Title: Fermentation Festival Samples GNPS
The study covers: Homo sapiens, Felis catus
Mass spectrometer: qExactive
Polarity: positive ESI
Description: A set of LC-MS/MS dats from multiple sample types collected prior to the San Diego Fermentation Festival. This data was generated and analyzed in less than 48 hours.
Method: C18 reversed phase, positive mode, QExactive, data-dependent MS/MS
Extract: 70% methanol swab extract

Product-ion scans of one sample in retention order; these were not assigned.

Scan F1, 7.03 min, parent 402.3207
{"peaks": {"111.0443": 100, "109.1014": 90, "129.0546": 87, "239.2366": 85, "123.1169": 56, "384.3344": 44, "137.1322": 25, "366.3236": 17, "111.1171": 16, "221.2261": 16, "111.0808": 16, "151.1479": 13, "385.2934": 13, "125.1326": 12, "147.0650": 12, "135.1167": 8, "281.2849": 7, "133.1014": 6}}

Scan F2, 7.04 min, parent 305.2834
{"peaks": {"305.2832": 100, "119.0856": 99, "133.1010": 85, "123.0805": 57, "109.1014": 54, "137.0960": 54, "105.0701": 54, "121.1012": 49, "147.1166": 47, "107.0858": 43, "135.1167": 33, "287.2728": 27, "109.0649": 25, "161.1322": 22, "123.1170": 18, "175.1480": 14, "149.1322": 11, "151.1115": 10}}

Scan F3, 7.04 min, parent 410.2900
{"peaks": {"149.0596": 100, "227.2002": 100, "105.0337": 10}}

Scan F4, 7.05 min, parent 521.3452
{"peaks": {"209.0781": 100, "310.2818": 52, "480.3531": 22, "309.2779": 21, "313.2736": 10, "503.3347": 10, "265.1044": 6, "447.3437": 6, "321.2402": 5, "109.1016": 5, "462.3460": 4, "475.3315": 2, "123.1169": 2}}

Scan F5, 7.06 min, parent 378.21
{"peaks": {"355.1924": 100, "337.1818": 93, "335.1662": 80, "353.1767": 14, "333.1506": 13, "257.0819": 4, "255.0670": 4, "237.0567": 2, "243.0669": 2}}

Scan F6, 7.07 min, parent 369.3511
{"peaks": {"147.1166": 100, "369.3509": 95, "161.1322": 79, "135.1167": 62, "109.1014": 56, "175.1479": 36, "149.1323": 31, "123.1169": 26, "121.1012": 24, "133.1011": 24, "215.1790": 23, "243.2102": 21, "259.2416": 19, "119.0856": 19, "105.0702": 18, "107.0858": 18, "189.1635": 18, "203.1792": 18}}

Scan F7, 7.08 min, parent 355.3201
{"peaks": {"109.1013": 100, "121.1012": 63, "133.1012": 61, "147.1165": 54, "111.1169": 53, "123.1166": 44, "161.1325": 44, "135.1167": 38, "301.2888": 36, "175.1478": 31, "308.8997": 27, "119.0858": 23, "107.0857": 22, "183.1736": 20, "105.0704": 20, "165.1274": 19, "149.1326": 19, "137.1327": 19}}

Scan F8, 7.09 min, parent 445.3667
{"peaks": {"409.3474": 100, "427.3571": 72, "109.1014": 60, "269.1895": 57, "107.0858": 51, "135.1167": 41, "133.1010": 41, "147.1165": 40, "165.0906": 38, "159.1166": 36, "123.1168": 36, "145.1011": 36, "121.1013": 35, "191.1066": 35, "149.1324": 33, "175.1115": 31, "111.1169": 31, "287.2003": 31}}

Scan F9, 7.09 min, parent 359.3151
{"peaks": {"109.1013": 100, "341.3046": 98, "123.1169": 41, "111.1170": 30, "285.2771": 19, "137.1324": 14, "267.2665": 5, "151.1482": 4, "249.2557": 4, "162.0438": 3, "165.1639": 3, "200.8639": 3, "163.1711": 2}}

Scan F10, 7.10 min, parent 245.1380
{"peaks": {"125.0961": 100, "189.1120": 63, "245.1378": 35, "227.1790": 21, "171.1018": 20, "107.0858": 19, "135.0805": 11, "143.0852": 9, "109.1014": 8, "121.1012": 8, "227.1273": 6, "153.0905": 6, "143.1067": 6, "133.1010": 6, "149.1323": 3, "175.1482": 3, "145.1013": 3, "135.1171": 3}}

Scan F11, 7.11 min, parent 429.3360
{"peaks": {"135.1167": 100, "275.2729": 71, "121.1013": 42, "163.1479": 38, "109.1014": 30, "149.1324": 30, "107.0857": 25, "177.1636": 22, "133.1012": 19, "393.3528": 17, "119.0856": 16, "111.1170": 14, "411.3649": 14, "105.0702": 14, "159.1167": 13, "145.1008": 13, "383.3299": 12, "123.1168": 12}}

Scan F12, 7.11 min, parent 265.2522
{"peaks": {"265.2522": 100, "135.1167": 63, "247.2417": 60, "121.1012": 56, "109.1014": 47, "149.1324": 43, "107.0859": 27, "163.1480": 26, "111.1171": 25, "123.1171": 23, "177.1635": 15, "137.1325": 12, "111.0805": 12, "165.1635": 11, "191.1792": 10, "151.1479": 9, "125.1327": 7, "205.1949": 7}}

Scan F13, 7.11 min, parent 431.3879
{"peaks": {"413.3774": 100, "395.3667": 52, "159.1167": 32, "133.1012": 15, "213.1634": 15, "201.1635": 15, "161.1322": 13, "147.1166": 13, "173.1324": 13, "187.1479": 12, "109.1014": 12, "135.1168": 12, "145.1011": 11, "255.2104": 10, "105.0702": 10, "123.1168": 10, "149.1323": 10, "241.1944": 10}}

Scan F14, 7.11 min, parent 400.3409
{"peaks": {"323.2932": 100, "305.2832": 95, "109.1016": 33, "121.1013": 30, "133.1011": 29, "119.0857": 26, "137.0961": 20, "287.2736": 20, "107.0858": 19, "147.1170": 18, "161.1323": 18, "123.1167": 17, "105.0702": 17, "135.1168": 15, "111.1170": 13, "137.1328": 11, "123.0805": 8, "113.0599": 7}}

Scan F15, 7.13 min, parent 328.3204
{"peaks": {"111.1169": 100, "135.1168": 76, "109.1013": 70, "310.3103": 65, "121.1013": 64, "114.0916": 50, "111.0807": 47, "149.1325": 45, "107.0857": 42, "328.3208": 42, "100.0759": 42, "128.1069": 35, "125.0959": 33, "275.2730": 30, "125.1323": 28, "123.1170": 26, "293.2830": 25, "139.1117": 22}}

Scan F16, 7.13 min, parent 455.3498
{"peaks": {"137.1323": 100, "187.1479": 74, "109.1013": 50, "191.1792": 50, "395.3304": 45, "455.3523": 41, "123.1169": 41, "437.3408": 39, "377.3193": 29, "161.1320": 29, "121.1013": 29, "215.1429": 28, "135.1167": 27, "251.0545": 27, "217.1584": 26, "147.1166": 24, "173.1320": 23, "189.1634": 23}}

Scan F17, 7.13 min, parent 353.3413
{"peaks": {"149.1325": 100, "135.1167": 93, "121.1013": 90, "109.1015": 76, "163.1476": 54, "107.0857": 54, "123.1170": 47, "139.1115": 41, "111.1174": 37, "177.1633": 36, "317.3202": 34, "125.0963": 32, "153.1269": 30, "191.1794": 28, "111.0809": 28, "167.1429": 24, "137.1326": 24, "230.1392": 10}}

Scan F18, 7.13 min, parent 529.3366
{"peaks": {"251.0546": 100, "269.0652": 43, "151.0753": 26, "223.0598": 22, "195.0650": 18, "227.0910": 12, "251.1267": 8, "197.0806": 6, "153.0181": 5, "279.1227": 5, "171.0284": 4, "283.1535": 3, "169.0857": 3, "241.0703": 3, "179.0699": 2}}

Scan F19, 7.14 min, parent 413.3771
{"peaks": {"395.3669": 100, "159.1167": 36, "413.3795": 28, "173.1323": 22, "213.1634": 20, "161.1323": 19, "255.2102": 18, "201.1635": 18, "147.1166": 18, "133.1011": 16, "109.1013": 15, "241.1945": 14, "145.1011": 13, "105.0701": 13, "149.1323": 12, "187.1479": 12, "135.1166": 12, "107.0858": 12}}

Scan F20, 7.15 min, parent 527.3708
{"peaks": {"187.1479": 100, "151.1115": 74, "175.1479": 70, "201.1635": 69, "269.2258": 62, "109.1014": 38, "189.1635": 29, "123.1168": 24, "407.3304": 22, "199.1476": 19, "121.1013": 19, "215.1791": 18, "173.1322": 18, "133.1011": 16, "486.3636": 15, "119.0856": 14, "467.3513": 14, "145.1011": 14}}

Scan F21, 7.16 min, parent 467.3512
{"peaks": {"187.1478": 100, "175.1479": 81, "201.1634": 73, "269.2259": 63, "109.1014": 40, "467.3501": 34, "151.1116": 34, "189.1635": 30, "407.3304": 25, "173.1324": 22, "121.1013": 21, "199.1477": 19, "159.1168": 19, "215.1791": 17, "123.1169": 17, "145.1010": 17, "119.0857": 16, "133.1011": 16}}

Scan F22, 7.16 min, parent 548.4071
{"peaks": {"376.3931": 100, "394.4037": 49, "199.1327": 18, "530.3976": 8, "474.3689": 7, "155.0100": 4, "109.1013": 2}}

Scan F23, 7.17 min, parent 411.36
{"peaks": {"411.3631": 100, "393.3512": 85, "159.1167": 45, "109.1014": 37, "157.1009": 30, "121.1012": 27, "161.1321": 25, "147.1166": 25, "253.1946": 24, "145.1010": 23, "173.1323": 23, "149.1324": 22, "133.1010": 21, "135.1169": 20, "107.0858": 20, "123.1171": 19, "175.1115": 19, "199.1478": 18}}

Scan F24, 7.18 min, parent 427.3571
{"peaks": {"427.3588": 100, "109.1014": 77, "409.3463": 68, "177.1636": 53, "121.1013": 52, "111.0806": 40, "135.1167": 34, "189.1636": 33, "107.0859": 33, "147.1165": 32, "133.1010": 31, "203.1791": 31, "123.1169": 30, "161.1321": 29, "149.1323": 29, "119.0857": 27, "391.3354": 25, "191.1789": 25}}

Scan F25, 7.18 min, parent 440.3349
{"peaks": {"121.1013": 100, "303.2676": 82, "119.0857": 72, "133.1011": 68, "109.1014": 65, "285.2570": 59, "123.0807": 57, "145.1011": 56, "135.1167": 55, "131.0855": 54, "107.0858": 51, "159.1165": 48, "147.1168": 43, "105.0702": 40, "173.1324": 40, "123.1167": 39, "149.1323": 29, "161.1319": 28}}

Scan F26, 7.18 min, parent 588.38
{"peaks": {"237.0026": 100, "255.0131": 62, "209.0077": 34, "190.9967": 8, "165.0178": 8, "311.0758": 4, "227.0177": 4}}

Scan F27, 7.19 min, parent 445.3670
{"peaks": {"427.3564": 100, "409.3458": 94, "287.2000": 77, "269.1895": 61, "109.1014": 59, "391.3350": 56, "145.1009": 51, "107.0857": 51, "121.1012": 44, "445.3666": 42, "251.1792": 42, "135.1166": 40, "273.1845": 40, "147.1165": 40, "123.1169": 38, "255.1740": 37, "173.1321": 36, "159.1166": 36}}

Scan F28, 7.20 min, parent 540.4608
{"peaks": {"138.0912": 100, "156.1017": 70, "522.4515": 48, "540.4672": 33, "126.0913": 22, "174.1121": 22, "139.0752": 19, "110.0967": 9, "120.0809": 9, "121.0648": 8, "142.0265": 6, "111.0809": 6, "109.1013": 3, "504.4406": 3, "522.3764": 2, "108.0813": 2, "378.3720": 2}}

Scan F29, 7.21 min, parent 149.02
{"peaks": {"149.0232": 100, "105.0338": 58, "121.0285": 17, "131.0490": 4, "121.1014": 3, "107.0859": 3}}

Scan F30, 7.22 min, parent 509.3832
{"peaks": {"125.0961": 100, "509.3834": 88, "189.1119": 53, "107.0857": 28, "109.1016": 26, "121.1011": 22, "135.1166": 20, "171.1012": 19, "227.1261": 14, "135.0803": 12, "153.0909": 12, "123.1168": 11, "111.1171": 9, "149.1324": 9, "143.1066": 4, "247.2411": 4, "133.0861": 4, "109.0650": 3}}
